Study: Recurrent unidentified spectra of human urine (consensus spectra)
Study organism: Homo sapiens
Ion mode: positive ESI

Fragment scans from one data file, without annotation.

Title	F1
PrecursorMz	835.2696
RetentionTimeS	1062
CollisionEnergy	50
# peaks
picco 56.9641 int. 29
picco 215.0738 int. 14
picco 217.0894 int. 25
picco 233.0843 int. 48
picco 235.0999 int. 100
picco 239.0585 int. 18
picco 243.0686 int. 24
picco 252.0739 int. 44
picco 253.1104 int. 21
picco 261.0792 int. 61
picco 275.0947 int. 18
picco 279.0898 int. 87
picco 297.1004 int. 30
picco 303.0898 int. 40

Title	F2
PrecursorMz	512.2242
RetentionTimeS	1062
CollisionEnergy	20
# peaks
picco 114.0664 int. 100
picco 173.9723 int. 1
picco 234.0449 int. 3
picco 277.0524 int. 10
picco 278.0349 int. 1
picco 290.9913 int. 6
picco 336.0661 int. 1
picco 337.0849 int. 1
picco 432.0833 int. 1

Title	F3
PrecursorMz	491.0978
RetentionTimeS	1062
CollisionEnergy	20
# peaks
picco 187.0027 int. 29
picco 205.0134 int. 20
picco 214.9977 int. 42
picco 233.0084 int. 99
picco 247.0244 int. 17
picco 275.0190 int. 100
picco 293.0297 int. 28
picco 333.0646 int. 16
picco 334.0252 int. 63
picco 343.0491 int. 35
picco 362.0207 int. 16
picco 371.0441 int. 97
picco 431.0650 int. 25
picco 450.0369 int. 71

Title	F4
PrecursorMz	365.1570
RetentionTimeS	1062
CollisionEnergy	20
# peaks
picco 365.0296 int. 1
picco 365.1062 int. 4
picco 365.1575 int. 100
picco 365.2482 int. 1
picco 365.2849 int. 7

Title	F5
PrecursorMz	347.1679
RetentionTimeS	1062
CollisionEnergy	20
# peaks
picco 153.1271 int. 1
picco 279.0908 int. 3
picco 297.1012 int. 1
picco 347.1676 int. 100

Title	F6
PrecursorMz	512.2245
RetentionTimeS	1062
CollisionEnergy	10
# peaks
picco 114.0664 int. 100
picco 277.0526 int. 2
picco 278.0346 int. 1
picco 290.9910 int. 2
picco 337.0851 int. 4
picco 453.0841 int. 2
picco 454.0673 int. 3

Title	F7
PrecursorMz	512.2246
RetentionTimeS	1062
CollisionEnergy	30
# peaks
picco 114.0665 int. 100
picco 159.1170 int. 2
picco 173.9725 int. 2
picco 234.0452 int. 3
picco 277.0524 int. 7
picco 290.9912 int. 2
picco 432.0830 int. 1

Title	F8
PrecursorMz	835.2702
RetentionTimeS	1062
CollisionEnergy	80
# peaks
picco 56.9650 int. 100
picco 115.0069 int. 37
picco 117.0699 int. 4
picco 133.0174 int. 25
picco 213.0590 int. 2
picco 215.0745 int. 56
picco 217.0902 int. 2
picco 231.0694 int. 14
picco 233.0850 int. 68
picco 235.1008 int. 2
picco 243.0699 int. 2
picco 251.0957 int. 6
picco 252.0745 int. 3
picco 261.0799 int. 2

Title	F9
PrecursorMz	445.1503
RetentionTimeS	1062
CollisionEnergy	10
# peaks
picco 385.1176 int. 8
picco 386.0776 int. 2
picco 403.0936 int. 1
picco 403.1282 int. 20
picco 404.0886 int. 48
picco 405.0882 int. 1
picco 422.0984 int. 2
picco 445.1499 int. 100

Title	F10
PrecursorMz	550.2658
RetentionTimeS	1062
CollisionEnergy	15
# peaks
picco 178.2278 int. 2
picco 550.2654 int. 100

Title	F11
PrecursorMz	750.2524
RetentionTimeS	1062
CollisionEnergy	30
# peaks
picco 209.0476 int. 13
picco 227.0581 int. 43
picco 228.0567 int. 17
picco 246.0664 int. 46
picco 274.0614 int. 14
picco 288.0771 int. 100
picco 300.0772 int. 36
picco 316.0722 int. 24
picco 328.0721 int. 24
picco 344.0671 int. 16
picco 358.0827 int. 83
picco 386.0780 int. 50
picco 403.0906 int. 24
picco 404.0899 int. 67

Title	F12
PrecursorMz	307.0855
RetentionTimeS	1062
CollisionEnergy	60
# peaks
picco 55.0543 int. 2
picco 56.9649 int. 100
picco 84.9598 int. 5
picco 91.0541 int. 4
picco 105.0699 int. 2
picco 115.0068 int. 18
picco 116.9661 int. 2
picco 117.0699 int. 3
picco 119.0855 int. 2
picco 133.0173 int. 11
picco 159.1168 int. 3
picco 198.0242 int. 9
picco 215.0745 int. 22
picco 233.0850 int. 10

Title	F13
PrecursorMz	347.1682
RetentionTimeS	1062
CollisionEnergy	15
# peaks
picco 153.1274 int. 1
picco 261.0802 int. 1
picco 279.0906 int. 5
picco 297.1012 int. 2
picco 301.1795 int. 1
picco 347.1677 int. 100

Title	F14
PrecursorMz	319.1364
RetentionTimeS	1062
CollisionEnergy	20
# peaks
picco 217.0307 int. 1
picco 235.0414 int. 2
picco 236.0226 int. 2
picco 255.0538 int. 1
picco 255.8745 int. 1
picco 261.1306 int. 2
picco 319.1361 int. 100

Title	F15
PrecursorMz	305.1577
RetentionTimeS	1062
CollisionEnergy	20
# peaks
picco 305.1577 int. 100

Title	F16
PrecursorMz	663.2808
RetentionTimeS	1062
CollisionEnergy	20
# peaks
picco 103.0381 int. 16
picco 133.0848 int. 2
picco 147.0641 int. 2
picco 178.2280 int. 1
picco 191.0906 int. 3
picco 235.1168 int. 3
picco 663.2808 int. 100

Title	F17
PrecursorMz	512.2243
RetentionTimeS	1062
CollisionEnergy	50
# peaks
picco 114.0663 int. 100
picco 119.0855 int. 1
picco 133.9773 int. 2
picco 159.1170 int. 3
picco 165.0658 int. 1
picco 173.9721 int. 2
picco 174.9800 int. 2
picco 192.0233 int. 4
picco 193.0308 int. 2
picco 202.9749 int. 1
picco 233.0619 int. 1
picco 237.0211 int. 2
picco 260.0489 int. 1

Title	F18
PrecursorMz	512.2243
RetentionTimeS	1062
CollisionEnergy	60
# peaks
picco 106.0651 int. 1
picco 114.0663 int. 100
picco 117.0698 int. 2
picco 119.0855 int. 2
picco 131.9740 int. 2
picco 133.9774 int. 4
picco 159.1168 int. 4
picco 173.9723 int. 2
picco 174.9798 int. 2
picco 186.9799 int. 2
picco 191.0154 int. 3
picco 192.0235 int. 5
picco 193.0312 int. 2
picco 237.0212 int. 1

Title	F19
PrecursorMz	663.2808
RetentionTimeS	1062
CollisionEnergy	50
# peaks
picco 151.0333 int. 13
picco 195.0595 int. 17
picco 209.0752 int. 6
picco 239.0858 int. 30
picco 243.1195 int. 10
picco 253.1012 int. 5
picco 265.1015 int. 10
picco 279.0810 int. 7
picco 283.1120 int. 16
picco 287.1456 int. 11
picco 309.1276 int. 8
picco 605.2752 int. 100
picco 606.2785 int. 15
picco 663.2811 int. 8

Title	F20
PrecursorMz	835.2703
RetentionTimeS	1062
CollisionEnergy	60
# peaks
picco 56.9650 int. 83
picco 115.0068 int. 30
picco 133.0174 int. 20
picco 215.0746 int. 60
picco 217.0901 int. 32
picco 233.0851 int. 100
picco 235.1007 int. 70
picco 243.0693 int. 41
picco 251.0957 int. 19
picco 252.0746 int. 63
picco 253.1113 int. 16
picco 261.0798 int. 37
picco 279.0905 int. 29
picco 297.1010 int. 14

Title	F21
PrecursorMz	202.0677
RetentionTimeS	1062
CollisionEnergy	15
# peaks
picco 86.0965 int. 1
picco 116.9749 int. 23
picco 132.1021 int. 2
picco 132.9698 int. 34
picco 134.9853 int. 2
picco 150.9803 int. 6
picco 160.9647 int. 100
picco 178.9752 int. 34
picco 179.0009 int. 4
picco 184.0282 int. 1
picco 184.0972 int. 1
picco 197.0124 int. 4

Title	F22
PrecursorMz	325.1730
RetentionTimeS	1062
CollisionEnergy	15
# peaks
picco 126.0905 int. 1
picco 136.0747 int. 1
picco 164.0692 int. 26
picco 182.0797 int. 100

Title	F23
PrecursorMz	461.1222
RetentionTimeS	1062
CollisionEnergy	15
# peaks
picco 114.0663 int. 5
picco 243.0679 int. 9
picco 285.0772 int. 7
picco 297.0784 int. 4
picco 299.0576 int. 2
picco 325.0734 int. 2
picco 341.0681 int. 3
picco 355.0838 int. 2
picco 383.0788 int. 15
picco 401.0893 int. 100
picco 402.0919 int. 2
picco 420.0836 int. 2
picco 425.1443 int. 2
picco 461.1206 int. 10

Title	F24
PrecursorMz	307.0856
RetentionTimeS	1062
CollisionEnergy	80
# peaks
picco 56.9650 int. 100
picco 74.9754 int. 2
picco 84.9599 int. 5
picco 91.0545 int. 4
picco 97.0076 int. 2
picco 105.0699 int. 1
picco 115.0068 int. 8
picco 115.0542 int. 2
picco 116.9661 int. 2
picco 117.0701 int. 3
picco 128.0620 int. 1
picco 133.0175 int. 5
picco 215.0745 int. 2
picco 231.0697 int. 2

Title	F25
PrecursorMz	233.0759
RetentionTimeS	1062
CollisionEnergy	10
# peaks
picco 107.0696 int. 1
picco 190.9869 int. 1
picco 202.0674 int. 1
picco 209.0485 int. 2
picco 209.9515 int. 1
picco 210.0336 int. 1
picco 210.9508 int. 1
picco 211.0640 int. 3
picco 213.0777 int. 2
picco 215.1066 int. 1
picco 227.0591 int. 3
picco 228.0628 int. 1
picco 229.0749 int. 1
picco 233.0764 int. 100

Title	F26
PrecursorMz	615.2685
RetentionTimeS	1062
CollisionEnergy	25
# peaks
picco 245.0673 int. 4
picco 263.0779 int. 3
picco 269.1401 int. 2
picco 311.1508 int. 2
picco 367.1409 int. 3
picco 403.0894 int. 2
picco 409.1522 int. 2
picco 427.1623 int. 100
picco 428.1658 int. 8
picco 439.2352 int. 46
picco 440.2386 int. 4
picco 445.1731 int. 6
picco 468.1890 int. 2
picco 615.2685 int. 3

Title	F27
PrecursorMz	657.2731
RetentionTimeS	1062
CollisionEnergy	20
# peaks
picco 178.2275 int. 1
picco 204.0856 int. 2
picco 274.0911 int. 2
picco 657.2723 int. 100

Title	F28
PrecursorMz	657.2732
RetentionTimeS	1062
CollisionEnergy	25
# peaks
picco 138.0539 int. 1
picco 274.0914 int. 2
picco 599.2653 int. 1
picco 657.2724 int. 100

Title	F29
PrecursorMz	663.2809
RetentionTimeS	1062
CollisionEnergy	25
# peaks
picco 87.0430 int. 1
picco 89.0585 int. 3
picco 103.0380 int. 20
picco 131.0688 int. 1
picco 133.0847 int. 3
picco 147.0639 int. 3
picco 163.0954 int. 1
picco 178.2289 int. 1
picco 207.1219 int. 1
picco 235.1167 int. 1
picco 605.2777 int. 2
picco 663.2806 int. 100

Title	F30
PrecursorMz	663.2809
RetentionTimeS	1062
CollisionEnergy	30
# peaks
picco 87.0427 int. 1
picco 89.0584 int. 2
picco 103.0379 int. 17
picco 103.0742 int. 1
picco 133.0847 int. 2
picco 147.0639 int. 2
picco 605.2746 int. 7
picco 663.2809 int. 100
